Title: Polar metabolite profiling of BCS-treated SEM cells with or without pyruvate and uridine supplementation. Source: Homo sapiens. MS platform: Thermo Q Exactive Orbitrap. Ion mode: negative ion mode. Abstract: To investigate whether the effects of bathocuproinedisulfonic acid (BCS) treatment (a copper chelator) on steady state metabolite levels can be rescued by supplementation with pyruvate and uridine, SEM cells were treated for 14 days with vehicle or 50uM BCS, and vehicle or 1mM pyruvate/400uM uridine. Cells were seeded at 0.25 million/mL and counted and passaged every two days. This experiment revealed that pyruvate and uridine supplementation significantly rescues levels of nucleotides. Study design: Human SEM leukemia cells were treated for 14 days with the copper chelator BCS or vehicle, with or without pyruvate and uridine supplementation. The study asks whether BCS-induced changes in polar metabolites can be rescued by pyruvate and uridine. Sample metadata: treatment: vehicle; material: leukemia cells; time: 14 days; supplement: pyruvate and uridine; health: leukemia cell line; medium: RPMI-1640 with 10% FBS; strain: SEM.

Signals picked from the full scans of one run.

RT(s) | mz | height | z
377 | 131.035 | 1.1e5 | -
377 | 183.103 | 9.5e4 | -
377 | 80.891 | 8.4e4 | -
377 | 95.014 | 7.1e4 | -
377 | 127.040 | 6.9e4 | -
377 | 382.964 | 6.6e4 | -
378 | 781.954 | 1.4e5 | 1
378 | 220.007 | 8.5e4 | -
378 | 203.017 | 8.4e4 | -
378 | 261.061 | 7.3e4 | -
378 | 152.035 | 6.2e4 | -
378 | 228.205 | 5.4e4 | -
380 | 353.007 | 3.9e5 | -
380 | 241.217 | 1.4e5 | -
380 | 122.007 | 9.8e4 | -
380 | 802.933 | 9.5e4 | -
380 | 90.750 | 8.0e4 | -
380 | 185.112 | 7.7e4 | -
381 | 352.015 | 7.6e5 | -
381 | 203.083 | 5.7e5 | -
381 | 729.997 | 3.4e5 | -
381 | 247.011 | 1.8e5 | -
381 | 213.186 | 1.1e5 | -
381 | 86.033 | 5.9e4 | -
381 | 279.233 | 5.6e4 | -
383 | 748.981 | 3.5e5 | 1
383 | 148.044 | 2.8e5 | -
383 | 385.979 | 8.1e4 | -
383 | 239.140 | 7.9e4 | -
383 | 288.034 | 7.5e4 | -
383 | 291.160 | 5.5e4 | -
384 | 80.780 | 3.3e5 | -
384 | 731.003 | 1.4e5 | -
384 | 218.024 | 1.3e5 | -
384 | 258.062 | 1.0e5 | -
384 | 440.970 | 8.6e4 | -
384 | 274.895 | 5.8e4 | -
384 | 463.012 | 5.5e4 | -
386 | 275.038 | 1.0e5 | -
386 | 363.054 | 5.7e4 | -
386 | 362.932 | 5.5e4 | -
386 | 728.995 | 1.0e6 | -
386 | 154.058 | 6.7e5 | -
386 | 80.891 | 9.8e4 | -
386 | 155.071 | 6.9e4 | -
386 | 94.995 | 6.1e4 | -
387 | 362.946 | 1.6e5 | -
387 | 106.996 | 2.0e5 | -
387 | 261.010 | 1.9e5 | -
387 | 209.003 | 1.3e5 | -
387 | 103.040 | 1.0e5 | -
387 | 395.167 | 9.8e4 | -
387 | 197.913 | 6.1e4 | -
389 | 217.020 | 1.1e6 | -
389 | 216.030 | 1.3e5 | -
389 | 715.015 | 1.2e5 | -
389 | 139.998 | 9.5e4 | -
389 | 203.017 | 6.6e4 | -
389 | 574.082 | 5.6e4 | -
389 | 278.020 | 5.6e4 | -
389 | 154.087 | 5.3e4 | -
390 | 229.986 | 1.2e6 | -
390 | 276.987 | 7.1e5 | -
390 | 303.974 | 3.9e5 | -
390 | 273.976 | 3.5e5 | -
390 | 394.761 | 2.7e5 | -
390 | 274.997 | 2.2e5 | -
390 | 408.059 | 1.9e5 | -
390 | 460.900 | 1.6e5 | -
390 | 561.988 | 1.6e5 | -
390 | 122.033 | 1.0e5 | -
390 | 307.047 | 8.4e4 | -
390 | 362.814 | 8.1e4 | -
390 | 626.954 | 7.9e4 | -
390 | 172.142 | 6.1e4 | -
390 | 200.174 | 5.7e4 | -
391 | 274.988 | 1.1e5 | -
392 | 197.977 | 1.6e5 | -
392 | 353.017 | 9.3e4 | -
392 | 72.993 | 7.5e4 | -
392 | 142.014 | 6.3e4 | -
392 | 465.009 | 5.7e4 | -
393 | 557.023 | 1.5e5 | -
393 | 350.975 | 1.3e6 | 1
393 | 276.987 | 1.3e6 | -
393 | 275.979 | 1.0e6 | -
393 | 273.976 | 9.4e5 | -
393 | 303.974 | 8.3e5 | -
393 | 122.991 | 7.2e5 | -
393 | 812.923 | 6.9e5 | -
393 | 261.980 | 6.3e5 | -
393 | 426.937 | 5.8e5 | 1
393 | 416.947 | 4.1e5 | 1
393 | 398.957 | 4.0e5 | -
393 | 151.981 | 4.0e5 | -
393 | 153.992 | 3.7e5 | -
393 | 231.982 | 3.1e5 | -
393 | 152.985 | 2.2e5 | -
393 | 245.981 | 2.0e5 | -
393 | 332.062 | 2.0e5 | -
